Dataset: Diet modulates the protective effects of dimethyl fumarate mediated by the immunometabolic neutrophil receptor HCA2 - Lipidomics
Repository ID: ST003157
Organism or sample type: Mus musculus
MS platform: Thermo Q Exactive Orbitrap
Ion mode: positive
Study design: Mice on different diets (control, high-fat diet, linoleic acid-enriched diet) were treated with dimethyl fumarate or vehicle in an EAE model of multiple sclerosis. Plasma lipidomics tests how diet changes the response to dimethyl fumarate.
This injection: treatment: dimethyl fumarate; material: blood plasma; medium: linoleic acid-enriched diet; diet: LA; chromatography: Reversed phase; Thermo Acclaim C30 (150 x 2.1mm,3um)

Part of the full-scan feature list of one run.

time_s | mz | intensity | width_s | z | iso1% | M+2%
776 | 1615.242 | 2.3e6 | 21 | - | - | -
776 | 2383.806 | 2.2e6 | 14 | 1 | 98 | -
776 | 1603.692 | 2.1e6 | 24 | 1 | 119 | -
776 | 789.760 | 1.6e6 | 24 | - | - | -
776 | 2779.624 | 1.4e6 | 15 | - | - | -
779 | 1992.008 | 9.7e6 | 21 | 2 | 244 | -
779 | 770.570 | 7.4e6 | 14 | - | - | -
779 | 1558.177 | 6.0e6 | 14 | 1 | 91 | -
779 | 799.607 | 4.6e6 | 31 | 2 | 98 | -
779 | 990.705 | 3.2e6 | 10 | - | - | -
779 | 2003.536 | 2.4e6 | 13 | 2 | 246 | -
779 | 2411.837 | 2.3e6 | 27 | - | - | -
779 | 2420.306 | 2.1e6 | 14 | 1 | 110 | -
779 | 2397.330 | 1.8e6 | 21 | 2 | 331 | -
783 | 1621.263 | 7.8e6 | 20 | 1 | 88 | 47
783 | 2026.508 | 4.9e6 | 16 | 2 | 140 | -
783 | 1215.931 | 3.9e6 | 17 | 2 | 115 | -
783 | 2038.527 | 3.0e6 | 13 | 1 | 52 | 29
783 | 1609.738 | 2.6e6 | 13 | 2 | 240 | -
783 | 1644.230 | 2.4e6 | 13 | - | - | -
783 | 2039.029 | 1.9e6 | 17 | 1 | 51 | -
783 | 1640.702 | 1.1e6 | 13 | 1 | 146 | -
786 | 833.649 | 1.3e7 | 30 | 1 | 45 | 12
786 | 864.647 | 1.1e7 | 20 | 1 | 52 | 16
786 | 1666.195 | 6.0e6 | 16 | 1 | 119 | 52
786 | 1632.700 | 5.5e6 | 17 | - | - | -
786 | 1633.205 | 5.4e6 | 17 | - | - | -
786 | 1238.398 | 3.7e6 | 13 | 2 | 146 | -
786 | 826.571 | 3.6e6 | 48 | 1 | 58 | -
786 | 811.100 | 2.9e6 | 31 | - | - | -
786 | 1666.693 | 2.0e6 | 13 | 1 | 64 | -
786 | 1644.732 | 1.3e6 | 13 | - | - | -
786 | 1247.391 | 1.3e6 | 13 | - | - | -
786 | 751.527 | 1.2e6 | 23 | - | - | -
786 | 1596.713 | 7.0e5 | 13 | - | - | -
789 | 848.651 | 2.0e6 | 20 | - | - | -
789 | 1645.710 | 1.9e6 | 13 | - | - | -
789 | 895.577 | 1.8e6 | 38 | - | - | -
789 | 946.573 | 1.6e6 | 38 | 1 | 58 | -
789 | 1646.208 | 1.5e6 | 17 | - | - | -
789 | 1429.121 | 1.3e6 | 14 | 1 | 83 | -
789 | 1207.421 | 1.2e6 | 41 | - | - | -
789 | 1613.231 | 1.0e6 | 13 | - | - | -
789 | 1623.743 | 7.2e5 | 20 | - | - | -
789 | 886.627 | 7.1e5 | 23 | - | - | -
789 | 732.554 | 5.6e5 | 74 | - | - | -
793 | 1217.912 | 6.3e6 | 14 | 2 | 82 | -
793 | 764.640 | 5.9e6 | 14 | 1 | 52 | -
793 | 782.653 | 4.1e6 | 14 | 1 | 52 | -
793 | 1592.246 | 4.1e6 | 17 | 1 | 103 | 52
793 | 804.632 | 4.0e6 | 17 | 1 | 59 | -
793 | 602.587 | 2.6e6 | 14 | - | - | -
793 | 1692.211 | 2.3e6 | 17 | 1 | 99 | 44
793 | 1624.728 | 1.6e6 | 11 | - | - | -
793 | 1482.905 | 1.5e6 | 14 | 1 | 72 | -
793 | 1251.405 | 1.5e6 | 11 | 2 | 150 | -
793 | 686.573 | 1.3e6 | 17 | - | - | -
793 | 1606.258 | 1.2e6 | 14 | - | - | -
793 | 1167.811 | 1.2e6 | 14 | - | - | -
793 | 1609.234 | 1.2e6 | 14 | - | - | -
793 | 1637.238 | 1.1e6 | 20 | - | - | -
793 | 1229.442 | 1.1e6 | 14 | - | - | -
793 | 1504.886 | 8.9e5 | 17 | - | - | -
793 | 901.638 | 7.7e5 | 43 | - | - | -
793 | 1659.715 | 7.6e5 | 14 | - | - | -
793 | 1499.930 | 7.1e5 | 20 | 1 | 72 | -
793 | 1014.562 | 6.7e5 | 40 | - | - | -
793 | 669.545 | 5.0e5 | 14 | - | - | -
796 | 1628.255 | 8.5e6 | 17 | 1 | 95 | 43
796 | 1650.238 | 6.8e6 | 14 | 1 | 100 | 58
796 | 730.575 | 2.8e6 | 13 | 1 | 42 | -
796 | 1230.419 | 2.3e6 | 17 | 2 | 156 | -
796 | 1484.919 | 2.1e6 | 14 | 1 | 69 | -
796 | 1618.259 | 1.9e6 | 17 | 1 | 89 | 53
796 | 1648.209 | 1.7e6 | 14 | 1 | 79 | -
796 | 815.715 | 1.6e6 | 17 | - | - | -
796 | 823.604 | 1.6e6 | 17 | 2 | 105 | -
796 | 1501.945 | 1.3e6 | 14 | - | - | -
796 | 1243.426 | 1.1e6 | 13 | 2 | 94 | -
796 | 589.556 | 9.5e5 | 13 | - | - | -
796 | 1506.900 | 9.5e5 | 14 | - | - | -
796 | 760.621 | 9.4e5 | 26 | - | - | -
796 | 1573.271 | 8.9e5 | 13 | - | - | -
796 | 813.118 | 8.1e5 | 20 | - | - | -
796 | 1634.234 | 7.3e5 | 16 | 1 | 93 | -
796 | 1718.225 | 6.7e5 | 13 | - | - | -
796 | 815.533 | 6.4e5 | 19 | - | - | -
796 | 774.601 | 5.9e5 | 23 | - | - | -
796 | 1298.908 | 5.9e5 | 13 | - | - | -
796 | 773.590 | 4.9e5 | 16 | - | - | -
800 | 807.636 | 1.3e7 | 16 | 1 | 46 | 13
800 | 904.602 | 1.1e7 | 43 | 1 | 54 | 15
800 | 1398.150 | 9.8e6 | 16 | 1 | 91 | 36
800 | 1424.165 | 9.5e6 | 13 | 1 | 92 | 45
800 | 860.614 | 7.6e6 | 16 | 1 | 52 | -
800 | 778.619 | 6.7e6 | 16 | 1 | 41 | 26
800 | 738.625 | 5.9e6 | 13 | 1 | 48 | 13
800 | 756.636 | 4.9e6 | 13 | 1 | 50 | -
800 | 834.598 | 4.1e6 | 42 | - | - | -
800 | 778.577 | 4.1e6 | 16 | 1 | 62 | -
800 | 852.588 | 3.4e6 | 20 | 1 | 47 | 19
800 | 698.255 | 2.6e6 | 13 | 1 | 68 | 49
800 | 844.617 | 2.5e6 | 20 | 1 | 68 | -
800 | 576.571 | 1.9e6 | 16 | 1 | 33 | -
800 | 1566.227 | 1.8e6 | 13 | 1 | 95 | 47
800 | 1395.191 | 1.1e6 | 13 | - | - | -
800 | 848.613 | 1.1e6 | 20 | 1 | 57 | -
800 | 875.623 | 9.8e5 | 19 | - | - | -
800 | 1423.153 | 9.1e5 | 10 | - | - | -
800 | 918.617 | 9.0e5 | 39 | - | - | -
800 | 800.558 | 8.8e5 | 10 | - | - | -
800 | 894.572 | 8.3e5 | 40 | - | - | -
800 | 873.683 | 8.2e5 | 16 | - | - | -
800 | 814.507 | 7.8e5 | 19 | - | - | -
800 | 691.529 | 7.4e5 | 17 | - | - | -
800 | 928.603 | 6.1e5 | 19 | - | - | -
800 | 777.541 | 5.7e5 | 19 | - | - | -
800 | 631.566 | 5.2e5 | 19 | - | - | -
800 | 833.588 | 4.8e5 | 47 | - | - | -
800 | 826.123 | 4.4e5 | 13 | - | - | -
803 | 570.547 | 1.2e7 | 16 | 1 | 38 | 9
803 | 605.585 | 6.0e6 | 13 | 1 | 41 | -
803 | 1198.092 | 5.5e6 | 13 | 1 | 79 | -
803 | 837.684 | 3.0e6 | 19 | 1 | 37 | -
803 | 820.619 | 2.9e6 | 22 | 1 | 57 | -
803 | 782.571 | 2.8e6 | 80 | 1 | 49 | -
803 | 609.534 | 1.5e6 | 9 | - | - | -
803 | 809.589 | 1.5e6 | 62 | - | - | -
803 | 921.593 | 1.4e6 | 39 | 1 | 56 | -
803 | 785.592 | 1.4e6 | 76 | - | - | -
803 | 806.569 | 1.1e6 | 72 | 1 | 60 | -
803 | 890.663 | 9.9e5 | 19 | 1 | 45 | -
803 | 1534.178 | 8.9e5 | 19 | 1 | 123 | 54
803 | 896.577 | 8.9e5 | 40 | - | - | -
803 | 973.594 | 8.1e5 | 39 | - | - | -
803 | 1562.204 | 7.1e5 | 9 | - | - | -
803 | 829.680 | 6.9e5 | 13 | - | - | -
803 | 780.554 | 6.7e5 | 64 | - | - | -
803 | 868.557 | 6.4e5 | 32 | - | - | -
803 | 1582.178 | 5.9e5 | 23 | 1 | 98 | -
803 | 900.684 | 4.7e5 | 13 | - | - | -
803 | 1556.160 | 4.1e5 | 16 | 1 | 121 | -
806 | 824.652 | 1.4e7 | 22 | 1 | 51 | 11
806 | 746.571 | 1.3e7 | 16 | 1 | 48 | 10
806 | 605.551 | 6.3e6 | 16 | 1 | 48 | 9
806 | 768.553 | 2.3e6 | 19 | 1 | 39 | -
806 | 755.578 | 1.1e6 | 12 | - | - | -
806 | 790.534 | 9.2e5 | 15 | - | - | -
806 | 859.667 | 8.9e5 | 15 | 1 | 39 | -
806 | 902.588 | 5.7e5 | 36 | - | - | -
806 | 633.583 | 4.8e5 | 12 | - | - | -
806 | 761.625 | 4.5e5 | 19 | - | - | -
806 | 753.615 | 3.8e5 | 33 | - | - | -
806 | 1015.566 | 3.8e5 | 33 | - | - | -
806 | 943.613 | 2.9e5 | 15 | - | - | -
806 | 776.558 | 2.3e5 | 12 | - | - | -
809 | 776.618 | 1.7e6 | 34 | 1 | 53 | -
809 | 1470.907 | 9.4e5 | 15 | 1 | 95 | -
809 | 832.582 | 7.0e5 | 68 | - | - | -
809 | 942.696 | 6.5e5 | 12 | 1 | 60 | -
809 | 1475.937 | 5.4e5 | 12 | 1 | 68 | -
809 | 1492.888 | 5.1e5 | 12 | - | - | -
809 | 603.496 | 4.2e5 | 12 | - | - | -
809 | 733.559 | 2.0e5 | 42 | - | - | -
812 | 830.648 | 5.5e6 | 15 | 1 | 55 | 17
812 | 850.668 | 2.9e6 | 23 | - | - | -
812 | 790.656 | 1.8e6 | 12 | 1 | 58 | -
812 | 808.669 | 1.8e6 | 12 | - | - | -
812 | 641.512 | 1.6e6 | 25 | 1 | 45 | -
812 | 628.604 | 1.4e6 | 15 | 1 | 44 | -
812 | 1644.274 | 7.9e5 | 15 | 1 | 123 | 79
812 | 1458.907 | 7.5e5 | 12 | 1 | 94 | -
812 | 1337.867 | 6.8e5 | 15 | 1 | 84 | -
812 | 1359.851 | 6.6e5 | 12 | 1 | 67 | -
812 | 852.679 | 4.3e5 | 15 | - | - | -
812 | 1480.886 | 4.0e5 | 15 | 1 | 109 | -
812 | 876.570 | 3.3e5 | 26 | - | - | -
812 | 1519.904 | 3.1e5 | 14 | - | - | -
812 | 615.497 | 2.5e5 | 20 | - | - | -
812 | 888.607 | 2.2e5 | 23 | - | - | -
812 | 610.592 | 2.2e5 | 15 | - | - | -
815 | 872.652 | 2.2e6 | 20 | 1 | 44 | 27
815 | 667.528 | 1.4e6 | 20 | - | - | -
815 | 1496.921 | 6.2e5 | 12 | 1 | 68 | 35
815 | 629.512 | 6.1e5 | 14 | - | - | -
815 | 662.574 | 5.7e5 | 17 | - | - | -
815 | 548.505 | 5.0e5 | 12 | - | - | -
815 | 848.676 | 4.2e5 | 11 | - | - | -
815 | 590.550 | 3.6e5 | 11 | - | - | -
815 | 968.712 | 3.1e5 | 23 | - | - | -
815 | 894.638 | 2.3e5 | 23 | 1 | 76 | -
815 | 1514.952 | 2.2e5 | 12 | - | - | -
815 | 877.640 | 2.1e5 | 14 | - | - | -
818 | 765.561 | 1.0e6 | 14 | 1 | 46 | -
818 | 619.492 | 5.0e5 | 14 | 1 | 44 | -
818 | 902.641 | 3.5e5 | 23 | - | - | -
818 | 614.536 | 3.2e5 | 11 | - | - | -
818 | 1648.282 | 2.9e5 | 14 | - | - | -
818 | 1122.580 | 2.7e5 | 29 | - | - | -
818 | 806.608 | 2.7e5 | 17 | - | - | -
818 | 1176.553 | 2.5e5 | 23 | - | - | -
818 | 1054.594 | 2.2e5 | 20 | - | - | -
818 | 969.628 | 2.0e5 | 14 | - | - | -
821 | 565.567 | 1.9e6 | 14 | 1 | 36 | -
821 | 761.654 | 1.7e6 | 17 | 1 | 52 | -
821 | 972.590 | 1.4e6 | 43 | - | - | -
821 | 990.746 | 9.1e5 | 14 | 1 | 75 | -
821 | 1040.578 | 8.8e5 | 43 | - | - | -
821 | 852.645 | 6.4e5 | 17 | - | - | -
821 | 810.637 | 5.6e5 | 14 | - | - | -
821 | 1012.728 | 5.2e5 | 14 | 1 | 59 | -
821 | 815.717 | 4.9e5 | 21 | - | - | -
821 | 783.634 | 4.0e5 | 14 | - | - | -
821 | 881.639 | 3.2e5 | 14 | 1 | 52 | -
821 | 666.640 | 3.1e5 | 14 | - | - | -
821 | 730.612 | 2.4e5 | 36 | 1 | 54 | -
821 | 886.593 | 2.2e5 | 14 | - | - | -
821 | 986.608 | 2.2e5 | 33 | - | - | -
821 | 814.758 | 2.1e5 | 14 | - | - | -
823 | 587.549 | 8.5e5 | 14 | 1 | 44 | -
823 | 665.588 | 5.5e5 | 17 | - | - | -
823 | 796.586 | 5.2e5 | 17 | 1 | 60 | -
823 | 1108.567 | 5.1e5 | 32 | 1 | 59 | -
823 | 921.662 | 4.2e5 | 14 | 1 | 58 | -
823 | 962.561 | 2.2e5 | 27 | - | - | -
823 | 733.596 | 2.2e5 | 39 | - | - | -
823 | 923.600 | 2.0e5 | 17 | - | - | -
826 | 826.631 | 5.3e6 | 21 | 1 | 53 | -
826 | 848.613 | 8.6e5 | 17 | 1 | 69 | -
826 | 639.572 | 4.8e5 | 21 | 1 | 63 | -
826 | 718.575 | 4.2e5 | 27 | 1 | 48 | -
826 | 916.604 | 2.5e5 | 17 | - | - | -
829 | 831.695 | 6.2e6 | 18 | 1 | 53 | 15
829 | 846.636 | 3.9e6 | 36 | 1 | 55 | -
829 | 889.640 | 2.2e6 | 19 | 1 | 45 | 14
829 | 853.679 | 1.9e6 | 18 | 1 | 53 | 16
829 | 868.620 | 8.4e5 | 18 | 1 | 54 | -
829 | 957.628 | 6.2e5 | 19 | 1 | 52 | -
829 | 1635.276 | 5.7e5 | 14 | 1 | 154 | 67
829 | 1025.616 | 3.7e5 | 19 | 1 | 52 | -
829 | 1609.259 | 3.2e5 | 16 | 1 | 70 | -
829 | 799.733 | 2.7e5 | 13 | - | - | -
829 | 660.590 | 2.6e5 | 16 | - | - | -
829 | 1093.603 | 2.5e5 | 21 | - | - | -
832 | 1487.933 | 9.9e6 | 16 | 1 | 86 | 39
832 | 756.590 | 6.9e5 | 30 | 1 | 51 | -
832 | 782.653 | 6.0e5 | 16 | - | - | -
832 | 764.640 | 6.0e5 | 16 | 1 | 51 | -
832 | 1176.244 | 5.1e5 | 13 | 2 | 83 | -
832 | 1504.881 | 4.6e5 | 16 | - | - | -
832 | 1168.262 | 3.4e5 | 13 | 2 | 129 | -
832 | 640.625 | 2.8e5 | 13 | - | - | -
832 | 602.588 | 2.7e5 | 19 | - | - | -
832 | 1649.996 | 2.5e5 | 13 | - | - | -
832 | 829.134 | 2.4e5 | 16 | - | - | -
835 | 1492.888 | 9.6e6 | 16 | 1 | 82 | 43
835 | 682.635 | 3.0e6 | 13 | 1 | 52 | -
835 | 844.688 | 2.5e6 | 16 | 1 | 53 | -
835 | 1514.868 | 1.5e6 | 16 | 1 | 83 | 38
835 | 964.730 | 1.0e6 | 13 | 1 | 57 | -
835 | 768.930 | 1.0e6 | 19 | 2 | 102 | -
835 | 664.625 | 6.5e5 | 10 | - | - | -
835 | 1452.894 | 6.5e5 | 13 | 1 | 79 | 87
835 | 1582.859 | 6.3e5 | 13 | 1 | 90 | 49
835 | 986.715 | 5.7e5 | 16 | 1 | 60 | -
835 | 612.593 | 5.1e5 | 10 | - | - | -
835 | 634.575 | 4.9e5 | 13 | 1 | 50 | -
835 | 1515.371 | 4.3e5 | 13 | 2 | 286 | -
835 | 1267.829 | 2.5e5 | 26 | 1 | 83 | -
835 | 1599.849 | 2.2e5 | 13 | 1 | 90 | -
835 | 934.659 | 2.2e5 | 13 | - | - | -
839 | 641.512 | 2.7e6 | 16 | 1 | 47 | 12
839 | 1197.799 | 5.4e5 | 10 | - | - | -
839 | 636.557 | 5.3e5 | 16 | - | - | -
839 | 815.698 | 5.1e5 | 27 | - | - | -
839 | 691.531 | 3.5e5 | 13 | - | - | -
839 | 1466.193 | 3.2e5 | 13 | 1 | 124 | -
842 | 627.536 | 2.0e6 | 16 | 1 | 55 | 11
842 | 805.681 | 1.8e6 | 16 | 1 | 48 | -
842 | 776.618 | 1.6e6 | 23 | 1 | 48 | -
842 | 1312.068 | 1.2e6 | 12 | 1 | 93 | -
842 | 645.546 | 1.2e6 | 16 | 1 | 51 | -
842 | 693.544 | 1.1e6 | 20 | 1 | 43 | -
842 | 1010.723 | 8.7e5 | 13 | 1 | 63 | -
842 | 896.652 | 8.6e5 | 20 | 1 | 64 | 18
842 | 1481.151 | 7.6e5 | 13 | 1 | 88 | 50
842 | 649.518 | 6.7e5 | 22 | - | - | -
842 | 1455.137 | 6.1e5 | 19 | 1 | 111 | 50
842 | 591.572 | 5.9e5 | 20 | 1 | 49 | -
842 | 339.290 | 4.9e5 | 12 | - | - | -
842 | 688.589 | 2.9e5 | 21 | 1 | 68 | -
845 | 824.654 | 1.1e7 | 22 | 1 | 51 | 11
845 | 662.573 | 4.9e6 | 16 | 1 | 49 | 11
845 | 874.669 | 4.1e6 | 22 | 1 | 60 | 21
845 | 780.592 | 2.7e6 | 16 | 1 | 54 | -
845 | 829.681 | 2.4e6 | 20 | 1 | 51 | -
845 | 830.607 | 1.4e6 | 12 | 1 | 56 | -
845 | 683.502 | 1.2e6 | 12 | 1 | 46 | -
845 | 802.573 | 4.8e5 | 22 | 1 | 52 | -
845 | 1502.935 | 4.3e5 | 16 | 1 | 74 | -
845 | 890.661 | 3.7e5 | 21 | 1 | 58 | -
845 | 1519.963 | 3.4e5 | 16 | 1 | 108 | -
845 | 1469.154 | 2.9e5 | 16 | 1 | 119 | -
845 | 533.457 | 2.7e5 | 12 | - | - | -
845 | 1524.913 | 2.3e5 | 12 | - | - | -
845 | 1440.175 | 2.0e5 | 19 | - | - | -
848 | 773.655 | 1.2e7 | 26 | 1 | 48 | 12
848 | 795.637 | 3.0e6 | 24 | 1 | 44 | 11
848 | 754.576 | 2.4e6 | 13 | 1 | 52 | -
848 | 656.620 | 1.8e6 | 13 | 1 | 47 | -
848 | 820.620 | 1.3e6 | 21 | - | - | -
848 | 819.678 | 6.0e5 | 13 | - | - | -
848 | 638.609 | 5.8e5 | 13 | 1 | 38 | -
848 | 776.562 | 5.5e5 | 13 | - | - | -
848 | 768.591 | 4.7e5 | 22 | - | - | -
848 | 798.541 | 2.8e5 | 15 | - | - | -
848 | 914.624 | 2.5e5 | 18 | 1 | 38 | -
848 | 1507.171 | 2.5e5 | 16 | 1 | 82 | 56
851 | 798.639 | 6.9e6 | 21 | 1 | 41 | -
851 | 864.648 | 4.1e6 | 18 | 1 | 50 | -
851 | 772.622 | 2.4e6 | 36 | 1 | 32 | -
851 | 506.530 | 1.3e6 | 15 | 1 | 39 | -
851 | 886.632 | 6.4e5 | 21 | 1 | 50 | -
851 | 794.606 | 4.7e5 | 31 | - | - | -
851 | 809.681 | 2.9e5 | 15 | - | - | -
851 | 840.565 | 2.0e5 | 12 | - | - | -
855 | 824.615 | 7.9e6 | 21 | 1 | 48 | -
855 | 862.630 | 6.6e6 | 18 | 1 | 58 | -
855 | 804.592 | 4.3e6 | 17 | 1 | 54 | -
855 | 892.603 | 2.1e6 | 18 | 1 | 56 | 18
855 | 930.618 | 1.7e6 | 18 | 1 | 61 | 19
855 | 826.573 | 1.1e6 | 20 | 1 | 48 | 11
855 | 826.690 | 6.6e5 | 20 | - | - | -
855 | 848.558 | 6.0e5 | 15 | 1 | 54 | -
855 | 960.590 | 5.2e5 | 23 | 1 | 51 | -
855 | 998.606 | 3.8e5 | 17 | 1 | 68 | -
855 | 1171.782 | 3.3e5 | 12 | - | - | -
855 | 909.592 | 3.0e5 | 27 | 1 | 55 | -
855 | 1028.579 | 2.8e5 | 20 | 1 | 60 | -
855 | 947.612 | 2.3e5 | 17 | 1 | 68 | -
855 | 882.572 | 2.0e5 | 20 | - | - | -
855 | 1066.594 | 2.0e5 | 18 | 1 | 86 | -
857 | 848.653 | 1.1e7 | 20 | 1 | 54 | -
857 | 866.663 | 6.1e6 | 20 | 1 | 55 | 19
857 | 870.635 | 2.1e6 | 15 | 1 | 51 | -
857 | 888.646 | 1.2e6 | 15 | - | - | -
857 | 878.661 | 3.1e5 | 14 | 1 | 72 | -
857 | 655.528 | 3.1e5 | 21 | - | - | -
857 | 847.670 | 3.0e5 | 17 | - | - | -
857 | 938.624 | 2.9e5 | 17 | 1 | 53 | -
857 | 916.543 | 2.5e5 | 12 | - | - | -
857 | 1149.801 | 2.4e5 | 14 | 1 | 87 | -
857 | 984.529 | 2.2e5 | 12 | - | - | -
857 | 1096.566 | 2.2e5 | 23 | - | - | -
857 | 884.575 | 2.1e5 | 15 | 1 | 55 | -
857 | 956.635 | 2.0e5 | 20 | - | - | -
860 | 818.646 | 2.7e6 | 13 | 1 | 57 | 17
860 | 705.564 | 9.5e5 | 17 | 1 | 44 | -
860 | 844.618 | 3.1e5 | 28 | 1 | 50 | -
860 | 700.609 | 2.4e5 | 13 | - | - | -
863 | 666.640 | 5.4e6 | 15 | 1 | 45 | 11
863 | 828.693 | 4.8e6 | 15 | 1 | 57 | 16
863 | 778.657 | 1.2e6 | 13 | 1 | 52 | 14
863 | 825.686 | 1.0e6 | 17 | - | - | -
863 | 648.629 | 9.9e5 | 15 | 1 | 40 | -
863 | 796.668 | 8.9e5 | 13 | 1 | 56 | -
863 | 1203.808 | 6.2e5 | 15 | 1 | 71 | -
863 | 616.603 | 5.2e5 | 13 | 1 | 41 | -
863 | 900.683 | 3.9e5 | 20 | 1 | 75 | -
863 | 875.266 | 3.8e5 | 10 | - | - | -
863 | 873.268 | 2.9e5 | 10 | - | - | -
863 | 857.639 | 2.7e5 | 17 | 1 | 69 | -
863 | 918.662 | 2.6e5 | 11 | 1 | 73 | -
863 | 1199.856 | 2.1e5 | 11 | - | - | -
863 | 810.679 | 2.1e5 | 30 | - | - | -
865 | 822.638 | 3.2e6 | 23 | 1 | 56 | -
865 | 641.587 | 1.2e6 | 27 | 1 | 47 | 14
865 | 1181.826 | 8.7e5 | 15 | 1 | 71 | -
865 | 936.705 | 7.7e5 | 18 | 1 | 67 | -
865 | 1100.905 | 3.9e5 | 12 | - | - | -
865 | 1177.784 | 3.3e5 | 12 | - | - | -
865 | 1099.903 | 3.3e5 | 12 | - | - | -
865 | 690.507 | 2.5e5 | 74 | - | - | -
868 | 1078.974 | 9.3e6 | 12 | 1 | 75 | 31
868 | 569.433 | 8.1e6 | 15 | 1 | 42 | 9
868 | 531.477 | 8.0e6 | 12 | 1 | 37 | 8
868 | 1083.929 | 4.1e6 | 15 | 1 | 74 | 35
868 | 782.606 | 3.8e6 | 12 | 1 | 55 | 7
868 | 576.535 | 1.7e6 | 18 | - | - | -
868 | 663.453 | 1.2e6 | 37 | 1 | 42 | -
868 | 832.621 | 1.1e6 | 15 | 1 | 51 | -
868 | 492.441 | 7.9e5 | 12 | - | - | -
868 | 535.472 | 6.9e5 | 12 | 1 | 41 | -
868 | 479.409 | 6.4e5 | 12 | - | - | -
868 | 589.531 | 2.0e5 | 12 | - | - | -
868 | 607.391 | 2.0e5 | 27 | - | - | -
868 | 680.481 | 1.9e5 | 23 | - | - | -
872 | 748.621 | 1.0e7 | 30 | 1 | 48 | 12
872 | 591.495 | 8.5e6 | 12 | 1 | 40 | 8
872 | 756.590 | 3.9e6 | 15 | 1 | 50 | 11
